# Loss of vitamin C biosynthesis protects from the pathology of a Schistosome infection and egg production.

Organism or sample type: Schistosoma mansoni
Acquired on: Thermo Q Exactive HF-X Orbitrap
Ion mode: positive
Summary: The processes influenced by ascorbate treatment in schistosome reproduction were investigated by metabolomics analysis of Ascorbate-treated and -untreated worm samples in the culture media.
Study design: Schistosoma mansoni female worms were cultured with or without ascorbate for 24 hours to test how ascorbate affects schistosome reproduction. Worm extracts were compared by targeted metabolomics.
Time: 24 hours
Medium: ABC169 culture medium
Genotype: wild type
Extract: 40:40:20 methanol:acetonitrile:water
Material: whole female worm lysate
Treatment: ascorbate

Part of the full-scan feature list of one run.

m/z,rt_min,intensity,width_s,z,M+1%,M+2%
118.078,8.43,9.2e4,7,-,-,-
202.180,8.43,8.4e4,9,-,-,-
272.017,8.43,6.4e4,8,-,-,-
201.086,8.45,5.7e5,8,-,-,-
804.185,8.45,1.7e5,9,-,-,-
350.106,8.45,5.5e4,9,-,-,-
259.092,8.47,2.2e5,9,-,-,-
126.102,8.47,1.2e5,14,-,-,-
804.308,8.47,1.1e5,6,-,-,-
198.076,8.47,1.1e5,40,-,-,-
372.100,8.47,8.2e4,17,-,-,-
205.081,8.49,1.2e6,10,-,-,-
263.012,8.49,2.0e5,16,-,-,-
746.208,8.49,8.9e4,11,-,-,-
156.065,8.49,8.6e4,26,-,-,-
155.081,8.49,7.1e4,10,-,-,-
331.044,8.51,7.6e5,8,1,11,-
731.361,8.51,7.3e5,19,2,92,-
742.353,8.51,2.4e5,14,-,-,-
762.275,8.51,1.7e5,13,-,-,-
803.933,8.51,9.1e4,13,-,-,-
224.127,8.51,7.9e4,17,-,-,-
144.927,8.51,6.5e4,11,-,-,-
275.171,8.53,1.6e6,9,1,8,-
261.155,8.53,6.3e5,13,1,14,-
312.177,8.53,2.3e5,14,-,-,-
278.986,8.53,1.8e5,14,-,-,-
372.070,8.53,1.5e5,9,-,-,-
401.150,8.53,1.2e5,23,-,-,-
376.170,8.53,9.7e4,11,-,-,-
234.144,8.55,1.9e6,19,1,9,-
285.118,8.55,6.7e5,10,1,17,-
730.235,8.55,2.4e5,13,1,28,-
804.058,8.55,1.6e5,17,-,-,-
804.436,8.55,1.4e5,24,-,-,-
227.063,8.55,1.2e5,11,-,-,-
714.831,8.55,8.9e4,14,-,-,-
309.165,8.55,4.8e4,6,-,-,-
271.103,8.56,6.5e5,15,-,-,-
257.053,8.56,2.4e5,6,-,-,-
156.040,8.56,2.2e5,22,-,-,-
156.072,8.56,2.1e5,11,-,-,-
742.854,8.56,1.6e5,10,-,-,-
271.089,8.56,1.3e5,10,-,-,-
206.054,8.56,9.0e4,13,-,-,-
157.080,8.58,1.9e6,19,-,-,-
284.171,8.58,6.7e5,11,-,-,-
231.097,8.58,2.8e5,8,-,-,-
241.079,8.58,2.8e5,7,-,-,-
358.134,8.58,2.2e5,10,-,-,-
82.052,8.58,1.3e5,41,-,-,-
301.150,8.58,1.1e5,11,-,-,-
362.202,8.58,1.1e5,8,-,-,-
143.081,8.58,7.3e4,16,-,-,-
290.145,8.60,1.6e6,8,1,12,-
249.108,8.60,1.2e6,7,1,7,-
319.160,8.60,4.9e5,8,-,-,-
347.228,8.60,3.8e5,13,-,-,-
277.061,8.60,3.3e5,7,-,-,-
105.042,8.60,2.7e5,10,-,-,-
156.041,8.60,1.9e5,22,-,-,-
261.087,8.60,1.8e5,13,-,-,-
472.156,8.60,1.4e5,7,-,-,-
324.044,8.60,1.3e5,11,-,-,-
510.159,8.60,1.2e5,15,-,-,-
114.073,8.60,9.7e4,15,-,-,-
1015.218,8.60,9.3e4,21,-,-,-
116.048,8.60,8.0e4,14,-,-,-
510.111,8.60,6.6e4,8,-,-,-
77.818,8.60,5.8e4,7,-,-,-
543.130,8.62,2.5e6,15,1,18,5
304.160,8.62,2.3e6,11,1,8,-
383.115,8.62,2.0e6,7,-,-,-
260.052,8.62,6.3e5,8,-,-,-
391.100,8.62,4.4e5,8,-,-,-
79.990,8.62,3.6e5,13,-,-,-
293.097,8.62,3.4e5,11,-,-,-
407.074,8.62,3.3e5,7,-,-,-
1031.325,8.62,3.1e5,13,1,49,-
366.186,8.62,3.0e5,13,-,-,-
292.102,8.62,2.7e5,10,-,-,-
279.154,8.62,2.6e5,15,-,-,-
369.125,8.62,2.0e5,7,-,-,-
245.076,8.62,1.3e5,13,-,-,-
175.118,8.62,1.3e5,16,-,-,-
333.176,8.62,1.2e5,7,-,-,-
418.203,8.62,1.2e5,8,-,-,-
388.635,8.62,1.0e5,9,-,-,-
731.179,8.62,1.0e5,7,-,-,-
377.176,8.62,1.0e5,9,-,-,-
410.211,8.62,1.0e5,10,-,-,-
595.231,8.62,9.6e4,8,-,-,-
116.094,8.62,7.4e4,39,-,-,-
888.067,8.62,7.3e4,16,-,-,-
310.112,8.64,4.3e5,8,-,-,-
156.080,8.64,4.0e5,15,-,-,-
145.049,8.64,3.5e5,15,-,-,-
715.204,8.64,2.4e5,9,-,-,-
156.112,8.64,2.3e5,6,-,-,-
319.123,8.64,2.1e5,8,-,-,-
